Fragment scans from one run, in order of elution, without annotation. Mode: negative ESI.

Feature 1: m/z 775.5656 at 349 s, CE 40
mz,intensity
78.958,100
138.025,3
147.824,3
227.202,3
255.233,47
281.249,8
283.265,5
309.166,3
329.248,14
330.252,15
405.277,27
406.280,27
424.289,3
475.844,3
688.539,33
693.886,4
718.542,21

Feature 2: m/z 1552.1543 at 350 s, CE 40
mz,intensity
168.042,4
203.541,2
227.201,3
242.739,2
255.233,100
255.263,4
256.236,23
274.347,2
281.249,48
282.251,12
301.794,10
317.439,2
718.540,47
719.543,42
744.557,44
745.559,49
793.589,2
1112.797,2

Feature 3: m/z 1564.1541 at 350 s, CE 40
mz,intensity
168.042,2
224.068,2
253.217,1
255.233,45
281.248,76
282.251,1
480.309,1
744.556,100
745.564,4
804.575,6

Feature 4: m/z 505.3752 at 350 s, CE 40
mz,intensity
59.012,100
301.805,11
445.351,9
460.059,4

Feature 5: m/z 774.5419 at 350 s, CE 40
mz,intensity
78.958,100
134.984,3
140.011,4
152.995,4
253.217,2
281.248,4
283.265,3
285.258,2
301.797,3
327.232,3
329.248,60
377.246,6
405.277,55
405.338,3
423.284,4
462.298,9
687.531,35
774.553,21

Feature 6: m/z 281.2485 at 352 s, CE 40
mz,intensity
123.148,1
281.248,100

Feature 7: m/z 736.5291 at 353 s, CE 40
mz,intensity
59.013,11
72.075,9
73.959,8
78.958,48
127.075,9
140.011,11
209.805,9
225.129,9
277.218,22
291.233,80
301.799,18
303.232,100
305.249,17
317.248,30
331.265,20
450.296,14
736.534,58

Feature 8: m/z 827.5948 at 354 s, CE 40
mz,intensity
78.958,15
241.084,5
281.248,100
301.797,20
305.248,6
464.252,5
554.163,5
753.568,10
770.574,27

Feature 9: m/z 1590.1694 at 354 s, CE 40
mz,intensity
168.042,3
224.069,2
253.217,5
254.220,2
255.233,20
256.236,4
281.197,2
281.249,100
282.252,26
283.260,1
506.326,2
744.557,36
745.559,32
770.572,40
771.575,36
804.579,1
805.592,3
831.601,1

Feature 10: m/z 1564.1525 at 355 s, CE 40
mz,intensity
168.043,3
224.070,2
253.218,8
255.233,39
281.249,75
282.254,1
283.264,3
298.227,1
301.790,4
480.313,2
744.556,100
745.550,2
804.582,7
1497.488,1

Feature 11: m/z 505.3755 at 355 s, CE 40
mz,intensity
59.013,100
213.029,5
215.818,4
301.794,6
445.357,7
463.008,5

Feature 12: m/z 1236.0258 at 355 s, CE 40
mz,intensity
140.011,2
196.039,3
239.240,3
253.217,19
266.715,1
279.233,100
301.773,4
301.814,3
418.278,3
436.284,5
698.513,85

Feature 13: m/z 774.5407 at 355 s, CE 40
mz,intensity
76.011,4
78.958,80
105.922,4
140.011,10
152.994,5
196.038,9
283.264,4
301.772,6
301.811,7
303.234,20
311.274,10
329.247,13
355.264,100
405.276,23
418.274,5
436.283,16
687.532,16
774.547,36

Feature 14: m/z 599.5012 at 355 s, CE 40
mz,intensity
59.013,5
61.987,100
92.002,2
301.782,9
350.344,2
350.804,2
539.514,5

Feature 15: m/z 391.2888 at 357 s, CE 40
mz,intensity
59.012,100
172.038,4
301.804,14
313.006,4

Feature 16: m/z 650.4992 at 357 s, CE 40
mz,intensity
68.994,99
112.984,100
120.872,4
301.804,7

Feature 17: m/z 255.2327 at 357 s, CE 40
mz,intensity
86.018,1
255.233,100

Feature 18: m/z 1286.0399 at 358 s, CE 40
mz,intensity
140.011,5
163.015,2
175.794,2
196.037,5
285.259,6
301.217,13
301.780,2
303.233,4
329.249,37
418.271,3
436.282,6
544.219,2
552.222,2
706.654,2
740.924,2
748.529,100
811.912,2
1040.280,2

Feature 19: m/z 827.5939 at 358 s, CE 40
mz,intensity
59.013,4
78.958,15
93.981,4
114.136,3
255.234,4
281.248,100
281.283,6
300.863,4
301.780,10
301.820,4
305.251,4
770.572,35

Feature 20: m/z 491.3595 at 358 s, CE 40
mz,intensity
56.955,49
74.902,61
90.910,53
103.997,57
112.975,52
127.944,71
213.838,60
301.789,100
331.194,59

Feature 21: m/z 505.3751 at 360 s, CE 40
mz,intensity
59.013,100
114.945,2
145.163,2
295.244,3
301.770,5
301.809,5
418.101,3
445.355,8

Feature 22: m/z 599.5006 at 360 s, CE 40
mz,intensity
59.013,2
61.987,100
82.895,2
91.883,2
183.033,2
207.115,2
301.787,5
539.516,4

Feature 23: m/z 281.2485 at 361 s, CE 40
mz,intensity
77.010,1
281.248,100

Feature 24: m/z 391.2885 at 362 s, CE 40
mz,intensity
59.013,100
64.961,3
130.839,3
270.964,3
301.796,4

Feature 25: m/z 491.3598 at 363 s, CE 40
mz,intensity
53.982,31
189.952,32
289.239,40
301.776,100

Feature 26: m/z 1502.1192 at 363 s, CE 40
mz,intensity
140.011,8
189.706,3
196.038,4
253.217,39
254.220,8
255.233,39
256.237,9
281.249,100
282.252,30
283.264,11
301.789,4
452.278,3
716.381,5
716.525,76
717.527,68
717.671,4
1048.829,3
1246.752,4

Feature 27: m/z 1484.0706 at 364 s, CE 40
mz,intensity
140.011,11
196.037,11
253.217,33
254.222,10
255.233,34
256.236,8
279.234,7
281.249,97
282.253,25
283.265,79
284.268,23
303.233,72
304.237,33
305.248,8
716.525,54
717.526,58
766.538,86
767.543,100

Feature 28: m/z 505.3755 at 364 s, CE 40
mz,intensity
59.012,100
92.860,2
260.753,2
301.768,4
301.810,6
331.268,2
331.979,2
431.132,2
445.356,7

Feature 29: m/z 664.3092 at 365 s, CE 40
mz,intensity
75.914,1
142.879,1
224.284,2
301.797,2
339.287,2
339.326,100
664.309,42

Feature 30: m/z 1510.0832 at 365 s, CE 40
mz,intensity
140.010,6
196.038,5
253.217,3
259.243,4
281.198,2
281.248,100
283.264,37
283.299,2
301.787,6
303.233,52
305.247,4
394.748,2
478.295,3
480.309,4
716.523,2
724.531,3
742.540,54
766.541,83

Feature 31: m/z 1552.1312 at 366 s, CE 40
mz,intensity
122.000,2
140.011,4
155.089,2
180.598,2
182.119,2
196.038,3
244.642,2
259.245,2
283.264,42
284.821,2
301.795,4
303.193,2
303.233,62
480.311,7
766.378,2
766.541,100
896.575,2

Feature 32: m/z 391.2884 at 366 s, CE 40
mz,intensity
51.950,2
52.758,3
59.013,100
64.206,3
134.454,3

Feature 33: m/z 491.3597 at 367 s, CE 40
mz,intensity
219.999,21
293.894,23
301.804,100
370.261,20

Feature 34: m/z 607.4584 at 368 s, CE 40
mz,intensity
120.080,43
164.881,46
301.768,85
301.807,100
529.464,52

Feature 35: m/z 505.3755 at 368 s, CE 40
mz,intensity
59.012,100
59.940,2
68.012,2
83.932,2
152.179,2
164.931,2
202.033,2
241.055,2
301.793,10
331.269,4
331.759,2
371.243,2
445.352,8

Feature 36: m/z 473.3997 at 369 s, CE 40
mz,intensity
261.991,5
292.855,5
301.788,9
330.343,6
473.400,100

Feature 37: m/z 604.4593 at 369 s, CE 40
mz,intensity
57.042,57
151.113,54
193.841,66
301.797,100

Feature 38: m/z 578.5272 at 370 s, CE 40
mz,intensity
70.061,49
108.560,57
216.738,55
271.478,56
284.852,49
301.789,100

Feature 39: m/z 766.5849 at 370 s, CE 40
mz,intensity
59.012,3
78.958,19
122.000,1
140.011,6
196.037,4
205.196,1
255.234,6
256.236,5
257.239,2
259.243,4
281.249,1
283.264,52
301.781,1
303.233,100
305.249,3
462.298,2
480.308,9
706.566,6

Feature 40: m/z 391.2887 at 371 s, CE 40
mz,intensity
58.055,3
59.013,100
87.935,4
167.018,3
212.992,4
258.979,4
301.792,6
370.044,4

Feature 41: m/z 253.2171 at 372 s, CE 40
mz,intensity
53.976,2
253.217,100

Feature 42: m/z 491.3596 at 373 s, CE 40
mz,intensity
65.082,27
122.973,29
203.785,27
211.170,36
223.827,31
301.772,100
301.813,68
313.956,34

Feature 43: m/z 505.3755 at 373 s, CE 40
mz,intensity
59.013,100
115.084,2
215.856,2
301.796,7
328.929,3
403.846,2
445.352,8

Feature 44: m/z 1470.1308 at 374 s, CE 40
mz,intensity
140.011,5
196.038,4
239.238,3
277.218,5
279.233,2
281.248,3
305.208,3
305.249,86
306.252,4
331.263,5
436.282,10
724.419,2
724.529,100
725.530,7
726.539,3
743.541,3
744.549,2
750.544,12

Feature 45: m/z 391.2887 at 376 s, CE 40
mz,intensity
57.890,3
59.013,100
63.039,3
68.049,3
75.917,3
94.979,3
215.234,3
301.805,9
331.268,4

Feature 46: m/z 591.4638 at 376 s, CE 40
mz,intensity
54.316,76
82.473,80
98.217,93
103.148,88
108.175,100
199.447,99
269.553,97
301.806,99
351.747,86
518.576,90

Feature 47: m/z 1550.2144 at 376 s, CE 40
mz,intensity
113.507,2
168.042,4
215.603,2
253.218,5
255.233,39
256.236,11
281.249,75
282.252,24
301.808,2
466.332,4
730.464,2
730.576,100
731.580,85
804.627,2
805.610,3
1246.583,2

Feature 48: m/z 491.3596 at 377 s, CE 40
mz,intensity
106.876,24
156.873,31
301.764,49
301.807,100

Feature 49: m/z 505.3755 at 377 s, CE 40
mz,intensity
59.012,100
99.078,3
125.138,2
301.777,4
301.812,4
445.356,7
468.897,3

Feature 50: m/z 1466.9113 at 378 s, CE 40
mz,intensity
112.039,3
113.023,3
132.152,2
162.989,3
168.911,2
260.714,2
290.088,13
301.799,7
1175.812,7
1466.909,100

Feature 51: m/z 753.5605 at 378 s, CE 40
mz,intensity
78.958,59
140.011,22
151.987,22
218.935,21
301.807,32
306.252,68
307.254,44
331.263,77
332.267,69
337.144,29
394.195,24
408.905,26
511.188,25
753.557,100

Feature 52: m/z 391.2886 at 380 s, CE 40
mz,intensity
59.012,100
235.819,3
301.798,15
355.156,4

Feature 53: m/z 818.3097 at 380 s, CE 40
mz,intensity
59.013,100
78.958,13
193.036,3
212.248,4
267.233,5
281.248,25
282.252,23
283.259,11
301.808,18
312.291,4
355.263,6
472.104,4
758.599,18

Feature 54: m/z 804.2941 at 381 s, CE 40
mz,intensity
59.013,40
61.982,2
75.935,2
78.958,23
110.915,2
140.965,2
253.217,35
255.233,39
255.260,4
281.248,100
301.777,9
466.328,5
730.575,85
730.723,4
788.665,2

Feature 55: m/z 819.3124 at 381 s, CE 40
mz,intensity
59.013,100
88.074,7
282.253,9
393.049,7
397.690,7
658.068,7
759.600,9

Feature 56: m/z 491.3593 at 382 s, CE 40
mz,intensity
64.688,11
75.277,10
105.627,11
107.454,11
151.300,11
301.793,100
377.915,12

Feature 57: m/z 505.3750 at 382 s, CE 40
mz,intensity
51.902,2
59.013,100
69.990,2
289.877,2
301.790,7
445.356,10

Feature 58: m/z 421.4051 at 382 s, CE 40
mz,intensity
50.531,2
70.421,2
79.531,2
87.618,2
102.731,2
102.792,2
112.802,2
122.735,2
184.988,2
301.774,6
352.617,2
421.405,100

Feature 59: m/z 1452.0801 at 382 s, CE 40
mz,intensity
140.011,5
163.016,2
196.038,5
239.239,2
253.217,5
259.245,3
267.270,3
281.249,82
301.788,9
303.193,2
303.233,64
305.248,4
436.286,5
446.304,5
464.314,12
700.529,65
700.667,3
750.545,100

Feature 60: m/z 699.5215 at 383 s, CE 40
mz,intensity
59.013,100
59.968,6
100.990,6
169.792,5
281.247,9
301.791,15
348.092,5
433.380,6
453.522,6
471.458,6
603.270,6
622.695,7

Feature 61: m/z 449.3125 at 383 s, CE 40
mz,intensity
59.065,79
70.010,84
192.891,84
301.806,100

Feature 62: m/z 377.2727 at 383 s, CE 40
mz,intensity
203.081,73
249.158,87
301.790,100
316.895,90

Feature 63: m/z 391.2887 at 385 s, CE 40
mz,intensity
59.013,100
261.279,2
297.886,3
301.802,13
313.149,3

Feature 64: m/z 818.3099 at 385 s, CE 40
mz,intensity
59.013,100
61.987,6
78.958,27
269.248,6
281.250,13
301.792,43
303.235,5
744.597,9
758.594,10

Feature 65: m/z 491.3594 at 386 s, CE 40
mz,intensity
107.455,19
198.134,16
301.789,100
417.064,18

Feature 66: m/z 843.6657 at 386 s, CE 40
mz,intensity
59.013,7
78.958,100
152.995,5
168.042,22
301.786,6
307.265,14
308.269,8
353.147,4
359.858,4
756.568,7
769.623,44
783.602,5

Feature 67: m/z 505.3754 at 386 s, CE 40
mz,intensity
59.013,100
114.087,2
154.142,2
301.799,6
335.408,2
445.354,5

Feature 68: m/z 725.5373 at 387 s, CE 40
mz,intensity
59.013,100
200.147,6
221.017,8
306.252,9
391.058,7
448.829,8
469.401,8
569.384,7

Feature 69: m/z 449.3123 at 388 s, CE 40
mz,intensity
69.969,90
104.010,91
144.998,100
276.772,90

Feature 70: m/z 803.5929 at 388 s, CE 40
mz,intensity
65.987,6
78.958,100
138.007,6
168.043,13
207.932,6
255.234,32
283.266,15
301.795,17
351.043,7
357.280,8
393.829,8
461.099,7
743.610,44
746.574,11

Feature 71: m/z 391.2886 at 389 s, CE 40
mz,intensity
59.012,100
80.052,3
88.905,3
301.778,12

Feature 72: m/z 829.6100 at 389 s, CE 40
mz,intensity
61.014,11
61.987,12
78.958,100
168.042,20
255.232,25
281.249,62
283.265,23
301.803,52
309.279,20
769.622,39
772.586,42

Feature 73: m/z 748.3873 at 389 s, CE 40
mz,intensity
59.013,100
210.194,6
214.788,5
301.804,27
346.815,6
415.849,7
499.498,9

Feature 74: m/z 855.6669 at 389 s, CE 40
mz,intensity
59.948,3
78.958,100
126.135,4
168.042,23
216.242,4
243.123,4
287.928,4
301.779,8
305.251,6
306.253,6
354.350,4
380.900,4
654.890,4
781.598,10
795.639,59

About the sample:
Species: Homo sapiens; Rickettsia parkeri
Acquired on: Thermo Q Exactive HF hybrid Orbitrap
Sample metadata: time: 4 days; strain: A549; material: A549 cells; treatment: Rickettsia parkeri infection
Dataset: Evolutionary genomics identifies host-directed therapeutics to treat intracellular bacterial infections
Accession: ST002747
